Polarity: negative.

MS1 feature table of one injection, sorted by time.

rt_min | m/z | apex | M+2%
16.86 | 789.212 | 1.3e1 | -
16.86 | 482.334 | 1.3e1 | -
16.87 | 293.185 | 2.1e1 | -
16.87 | 655.520 | 1.7e1 | -
16.87 | 137.896 | 1.2e1 | -
16.88 | 234.824 | 3.5e1 | -
16.89 | 727.505 | 1.5e1 | -
16.89 | 102.933 | 1.5e1 | -
16.89 | 929.651 | 8.1e0 | -
16.89 | 132.990 | 7.1e0 | -
16.90 | 691.550 | 2.5e1 | -
16.90 | 197.807 | 1.6e1 | -
16.90 | 701.489 | 8.8e0 | -
16.91 | 760.629 | 1.4e1 | -
16.91 | 409.279 | 7.1e0 | -
16.92 | 639.493 | 1.9e1 | -
16.92 | 114.937 | 1.5e1 | -
16.94 | 102.939 | 2.2e1 | -
16.94 | 667.521 | 1.7e1 | -
16.94 | 459.344 | 1.1e1 | -
16.96 | 505.345 | 1.7e1 | -
16.96 | 219.835 | 1.1e1 | -
16.96 | 293.178 | 1.8e1 | -
16.96 | 383.369 | 5.1e0 | -
16.97 | 263.170 | 2.4e1 | -
16.97 | 577.442 | 2.1e1 | -
16.97 | 264.169 | 9.1e0 | -
16.98 | 681.542 | 2.9e1 | -
16.98 | 125.934 | 1.3e1 | -
16.98 | 368.977 | 8.1e0 | -
17.00 | 901.690 | 2.2e1 | -
17.01 | 236.820 | 2.4e1 | -
17.01 | 760.643 | 1.7e1 | -
17.02 | 542.431 | 1.2e1 | -
17.02 | 125.931 | 1.1e1 | -
17.02 | 755.523 | 6.1e0 | -
17.03 | 118.901 | 3.6e1 | -
17.03 | 325.189 | 2.8e1 | -
17.03 | 195.817 | 2.0e1 | -
17.03 | 569.450 | 1.4e1 | -
17.03 | 614.481 | 3.3e0 | -
17.04 | 135.899 | 3.6e1 | -
17.04 | 572.444 | 3.5e1 | -
17.04 | 925.239 | 3.2e1 | -
17.04 | 162.842 | 3.1e1 | -
17.04 | 438.355 | 2.7e1 | -
17.04 | 691.553 | 2.3e1 | -
17.04 | 102.934 | 2.1e1 | -
17.04 | 185.863 | 7.1e0 | -
17.05 | 795.593 | 2.2e1 | -
17.05 | 492.113 | 1.5e1 | -
17.05 | 1002.273 | 8.1e0 | -
17.06 | 713.190 | 3.0e1 | -
17.06 | 926.255 | 2.5e1 | -
17.06 | 137.898 | 2.0e1 | -
17.06 | 138.891 | 7.2e0 | -
17.07 | 135.896 | 3.8e1 | -
17.07 | 452.420 | 3.4e1 | -
17.07 | 120.896 | 1.3e1 | -
17.07 | 245.158 | 7.1e0 | -
17.07 | 220.829 | 2.5e1 | -
17.07 | 625.470 | 1.4e1 | -
17.07 | 929.701 | 8.1e0 | -
17.07 | 727.493 | 8.1e0 | -
17.08 | 152.886 | 5.1e0 | -
17.09 | 184.866 | 2.4e1 | -
17.09 | 695.542 | 2.1e1 | -
17.09 | 711.490 | 1.2e1 | -
17.09 | 197.857 | 8.9e0 | -
17.10 | 339.210 | 2.0e1 | -
17.10 | 121.033 | 4.1e0 | -
17.11 | 1120.863 | 1.6e1 | -
17.11 | 760.631 | 1.6e1 | -
17.11 | 197.812 | 1.4e1 | -
17.11 | 150.894 | 1.2e1 | -
17.12 | 325.184 | 3.2e1 | -
17.12 | 568.449 | 1.0e1 | -
17.13 | 236.824 | 2.7e1 | -
17.13 | 453.317 | 7.1e0 | -
17.14 | 668.522 | 1.1e1 | -
17.14 | 185.859 | 6.1e0 | -
17.14 | 566.330 | 6.1e0 | -
17.15 | 710.567 | 1.8e1 | -
17.15 | 232.833 | 1.2e1 | -
17.15 | 654.516 | 1.0e1 | -
17.15 | 685.558 | 7.1e0 | -
17.17 | 195.813 | 1.6e1 | -
17.17 | 473.260 | 1.3e1 | -
17.17 | 132.999 | 8.7e0 | -
17.17 | 264.172 | 8.3e0 | -
17.18 | 714.176 | 1.2e1 | -
17.18 | 718.960 | 1.1e1 | -
17.19 | 599.376 | 2.6e1 | -
17.20 | 759.636 | 3.4e1 | -
17.20 | 637.159 | 1.6e1 | -
17.20 | 197.868 | 9.1e0 | -
17.21 | 220.826 | 2.2e1 | -
17.21 | 145.924 | 9.1e0 | -
17.21 | 507.398 | 7.1e0 | -
17.22 | 222.847 | 2.0e1 | -
17.22 | 235.823 | 1.8e1 | -
17.22 | 1003.301 | 1.2e1 | -
17.22 | 693.548 | 1.0e1 | -
17.22 | 741.181 | 5.1e0 | -
17.23 | 437.341 | 3.2e1 | -
17.23 | 925.232 | 2.8e1 | -
17.23 | 572.427 | 2.4e1 | -
17.23 | 820.587 | 8.1e0 | -
17.23 | 326.204 | 6.1e0 | -
17.23 | 713.187 | 2.9e1 | -
17.23 | 700.504 | 1.3e1 | -
17.23 | 132.992 | 7.7e0 | -
17.24 | 118.929 | 1.4e1 | -
17.24 | 667.533 | 1.2e1 | -
17.25 | 132.901 | 1.5e1 | -
17.25 | 219.818 | 8.1e0 | -
17.27 | 925.248 | 2.8e1 | -
17.27 | 132.873 | 1.5e1 | -
17.28 | 692.533 | 1.6e1 | -
17.28 | 715.186 | 6.9e0 | -
17.28 | 325.186 | 2.4e1 | -
17.28 | 197.809 | 1.8e1 | -
17.28 | 150.892 | 1.7e1 | -
17.28 | 182.986 | 1.1e1 | -
17.29 | 132.906 | 2.8e1 | -
17.29 | 263.163 | 2.6e1 | -
17.29 | 527.453 | 2.2e1 | -
17.29 | 692.549 | 1.6e1 | -
17.29 | 168.994 | 6.1e0 | -
17.30 | 681.547 | 3.2e1 | -
17.30 | 486.286 | 1.2e1 | -
17.31 | 572.447 | 2.1e1 | -
17.31 | 137.896 | 1.9e1 | -
17.31 | 293.179 | 1.0e1 | -
17.31 | 789.226 | 9.5e0 | -
17.31 | 312.841 | 7.3e0 | -
17.32 | 182.993 | 1.7e1 | -
17.33 | 926.262 | 1.6e1 | -
17.33 | 714.191 | 1.4e1 | -
17.33 | 160.842 | 1.0e1 | -
17.34 | 220.828 | 2.2e1 | -
17.34 | 219.827 | 1.4e1 | -
17.35 | 691.544 | 2.5e1 | -
17.35 | 713.176 | 2.1e1 | -
17.35 | 1045.649 | 1.4e1 | -
17.35 | 919.684 | 1.1e1 | -
17.35 | 162.846 | 9.2e0 | -
17.36 | 613.413 | 1.3e1 | -
17.36 | 833.191 | 6.1e0 | -
17.37 | 452.355 | 3.2e1 | -
17.37 | 220.833 | 2.4e1 | -
17.37 | 491.364 | 1.0e1 | -
17.37 | 557.440 | 8.1e0 | -
17.37 | 176.844 | 6.1e0 | -
17.38 | 482.335 | 2.4e1 | -
17.38 | 114.935 | 1.8e1 | -
17.38 | 1001.256 | 1.7e1 | -
17.39 | 201.862 | 3.2e1 | -
17.39 | 725.543 | 1.0e1 | -
17.39 | 1180.874 | 1.0e1 | -
17.40 | 325.191 | 2.7e1 | -
17.40 | 709.555 | 1.6e1 | -
17.40 | 195.817 | 1.6e1 | -
17.41 | 902.678 | 9.1e0 | -
17.42 | 311.175 | 7.1e0 | -
17.43 | 759.621 | 3.1e1 | -
17.43 | 700.496 | 2.0e1 | -
17.43 | 235.822 | 1.8e1 | -
17.43 | 293.183 | 1.3e1 | -
17.44 | 201.862 | 3.7e1 | -
17.44 | 916.682 | 2.4e1 | -
17.44 | 102.938 | 1.7e1 | -
17.44 | 197.866 | 1.4e1 | -
17.44 | 714.186 | 1.3e1 | -
17.44 | 160.918 | 9.1e0 | -
17.45 | 137.892 | 1.5e1 | -
17.45 | 789.225 | 1.1e1 | -
17.45 | 176.843 | 5.1e0 | -
17.45 | 437.337 | 2.0e1 | -
17.45 | 693.549 | 1.1e1 | -
17.46 | 668.528 | 1.9e1 | -
17.47 | 713.190 | 2.7e1 | -
17.47 | 120.900 | 1.4e1 | -
17.48 | 125.935 | 1.4e1 | -
17.49 | 220.826 | 2.1e1 | -
17.49 | 150.895 | 1.7e1 | -
17.49 | 152.887 | 1.2e1 | -
17.49 | 712.533 | 9.3e0 | -
17.49 | 185.866 | 6.1e0 | -
17.50 | 184.869 | 2.3e1 | -
17.50 | 692.539 | 1.6e1 | -
17.50 | 232.829 | 1.1e1 | -
17.50 | 138.896 | 8.1e0 | -
17.50 | 719.562 | 8.1e0 | -
17.51 | 695.553 | 3.8e1 | -
17.51 | 701.508 | 1.1e1 | -
17.51 | 239.068 | 1.0e1 | -
17.52 | 669.518 | 3.7e1 | -
17.52 | 485.291 | 3.6e1 | -
17.52 | 637.158 | 1.6e1 | -
